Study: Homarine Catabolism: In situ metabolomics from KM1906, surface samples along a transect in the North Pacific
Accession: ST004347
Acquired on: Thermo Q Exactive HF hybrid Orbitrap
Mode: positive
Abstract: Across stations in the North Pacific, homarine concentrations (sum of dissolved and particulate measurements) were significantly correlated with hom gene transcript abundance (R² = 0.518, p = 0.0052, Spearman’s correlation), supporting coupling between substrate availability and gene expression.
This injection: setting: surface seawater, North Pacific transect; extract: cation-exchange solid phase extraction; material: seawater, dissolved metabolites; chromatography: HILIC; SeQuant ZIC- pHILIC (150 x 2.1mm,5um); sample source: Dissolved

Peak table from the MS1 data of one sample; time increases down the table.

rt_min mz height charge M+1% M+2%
20.85 108.045 1.6e4 - - -
20.85 170.118 1.5e4 - - -
20.85 188.948 1.5e4 - - -
20.88 313.984 2.5e4 - - -
20.88 124.041 2.0e4 - - -
20.88 136.076 1.9e4 - - -
20.88 156.139 1.8e4 - - -
20.88 399.347 1.8e4 - - -
20.88 173.081 1.6e4 - - -
20.88 167.155 1.5e4 - - -
20.88 424.264 1.4e4 - - -
20.89 127.087 1.6e4 - - -
20.89 119.062 1.5e4 - - -
20.89 117.066 1.4e4 - - -
20.91 237.076 1.9e4 - - -
20.91 496.872 1.8e4 - - -
20.91 138.092 1.8e4 - - -
20.91 299.943 1.8e4 - - -
20.91 129.091 1.8e4 - - -
20.91 274.122 1.6e4 - - -
20.94 234.116 2.0e4 - - -
20.94 200.201 1.6e4 - - -
20.94 101.080 1.5e4 - - -
20.96 233.968 1.7e4 - - -
20.96 128.082 1.7e4 - - -
20.96 86.097 1.6e4 - - -
20.96 179.064 1.5e4 - - -
20.97 158.165 2.4e4 - - -
20.97 174.113 2.3e4 - - -
20.97 456.884 1.7e4 - - -
20.97 126.092 1.5e4 - - -
20.97 125.082 1.5e4 - - -
20.97 316.955 1.5e4 - - -
20.97 251.985 1.5e4 - - -
20.99 294.973 2.5e4 - - -
20.99 233.123 1.4e4 - - -
21.00 141.139 1.8e4 - - -
21.02 153.128 1.7e4 - - -
21.02 183.138 1.4e4 - - -
21.03 151.097 2.2e4 - - -
21.03 124.041 2.1e4 - - -
21.03 526.884 1.7e4 - - -
21.03 124.076 1.5e4 - - -
21.03 506.853 1.4e4 - - -
21.03 182.027 1.4e4 - - -
21.05 355.369 1.7e4 - - -
21.05 216.160 1.5e4 - - -
21.05 274.995 1.4e4 - - -
21.08 261.144 2.3e4 - - -
21.08 362.929 1.4e4 - - -
21.10 104.108 1.8e4 - - -
21.10 476.891 1.6e4 - - -
21.11 236.898 2.3e4 - - -
21.11 380.859 2.2e4 - - -
21.11 195.138 1.7e4 - - -
21.13 156.102 1.6e4 - - -
21.13 172.116 1.4e4 - - -
21.14 414.837 1.8e4 - - -
21.14 336.327 1.5e4 - - -
21.14 276.921 1.4e4 - - -
21.16 336.860 2.3e4 - - -
21.16 320.885 1.6e4 - - -
21.16 375.117 1.5e4 - - -
21.17 185.941 1.5e4 - - -
21.19 181.939 3.1e4 - - -
21.19 221.017 1.6e4 - - -
21.20 375.888 1.7e4 - - -
21.20 60.058 1.5e4 - - -
21.20 316.955 1.4e4 - - -
21.22 124.041 2.1e4 - - -
21.22 259.917 2.0e4 - - -
21.22 412.889 1.7e4 - - -
21.22 436.819 1.5e4 - - -
21.25 100.025 1.9e4 - - -
21.25 70.041 1.7e4 - - -
21.25 108.045 1.4e4 - - -
21.27 222.966 2.0e4 - - -
21.27 261.121 1.9e4 - - -
21.27 119.063 1.6e4 - - -
21.27 279.915 1.5e4 - - -
21.28 156.138 1.8e4 - - -
21.28 238.898 1.6e4 - - -
21.28 264.890 1.5e4 - - -
21.28 287.179 1.4e4 - - -
21.28 158.118 1.4e4 - - -
21.28 198.950 1.4e4 - - -
21.30 84.045 1.7e4 - - -
21.31 143.011 1.9e4 - - -
21.31 399.028 1.9e4 - - -
21.31 125.091 1.7e4 - - -
21.31 75.094 1.6e4 - - -
21.31 156.077 1.5e4 - - -
21.33 216.160 1.8e4 - - -
21.33 195.088 1.6e4 - - -
21.33 97.051 1.6e4 - - -
21.33 159.023 1.6e4 - - -
21.33 150.092 1.5e4 - - -
21.34 249.185 1.8e4 - - -
21.34 182.027 1.7e4 - - -
21.34 251.985 1.5e4 - - -
21.34 102.055 1.4e4 - - -
21.36 479.863 1.9e4 - - -
21.36 230.140 1.7e4 - - -
21.36 144.081 1.6e4 - - -
21.36 166.065 1.6e4 - - -
21.36 173.081 1.4e4 - - -
21.38 179.011 1.8e4 - - -
21.38 81.071 1.5e4 - - -
21.39 180.940 2.3e4 - - -
21.41 266.915 1.5e4 - - -
21.41 111.040 1.5e4 - - -
21.42 232.114 1.6e4 - - -
21.42 522.825 1.5e4 - - -
21.44 84.058 1.5e4 - - -
21.47 453.881 1.8e4 - - -
21.47 164.971 1.8e4 - - -
21.48 280.984 1.8e4 - - -
21.48 150.092 1.7e4 - - -
21.48 178.903 1.7e4 - - -
21.48 492.325 1.7e4 - - -
21.50 72.045 1.6e4 - - -
21.50 198.950 1.4e4 - - -
21.50 236.910 1.4e4 - - -
21.50 379.902 1.4e4 - - -
21.51 362.929 1.4e4 - - -
21.53 167.155 2.1e4 - - -
21.53 125.082 2.0e4 - - -
21.53 399.028 1.7e4 - - -
21.55 340.268 1.8e4 - - -
21.55 111.117 1.7e4 - - -
21.55 170.118 1.6e4 - - -
21.55 87.067 1.5e4 - - -
21.55 262.901 1.4e4 - - -
21.58 100.025 1.5e4 - - -
21.58 256.984 1.4e4 - - -
21.59 237.076 1.8e4 - - -
21.59 421.874 1.8e4 - - -
21.59 173.081 1.8e4 - - -
21.59 158.097 1.6e4 - - -
21.59 126.053 1.4e4 - - -
21.62 214.255 1.6e4 - - -
21.64 119.063 1.8e4 - - -
21.64 102.034 1.5e4 - - -
21.68 266.915 1.4e4 - - -
21.70 343.896 1.4e4 - - -
21.70 125.091 1.4e4 - - -
21.73 157.123 1.7e4 - - -
21.73 172.116 1.6e4 - - -
21.73 182.027 1.5e4 - - -
21.76 346.883 1.6e4 - - -
21.76 144.081 1.6e4 - - -
21.78 239.128 2.5e4 - - -
21.78 129.091 2.1e4 - - -
21.78 228.105 2.1e4 - - -
21.78 395.920 1.7e4 - - -
21.78 81.071 1.5e4 - - -
21.78 358.878 1.4e4 - - -
21.79 195.088 1.6e4 - - -
21.79 140.107 1.4e4 - - -
21.81 170.154 1.6e4 - - -
21.81 213.078 1.5e4 - - -
21.82 302.882 1.7e4 - - -
21.84 183.975 1.7e4 - - -
21.84 229.199 1.4e4 - - -
21.86 61.049 2.0e4 - - -
21.86 456.883 1.5e4 - - -
21.86 179.064 1.5e4 - - -
21.87 204.913 1.5e4 - - -
21.87 274.274 1.5e4 - - -
21.89 236.910 1.6e4 - - -
21.92 442.902 2.1e4 - - -
21.93 265.178 2.0e4 - - -
21.93 197.154 1.5e4 - - -
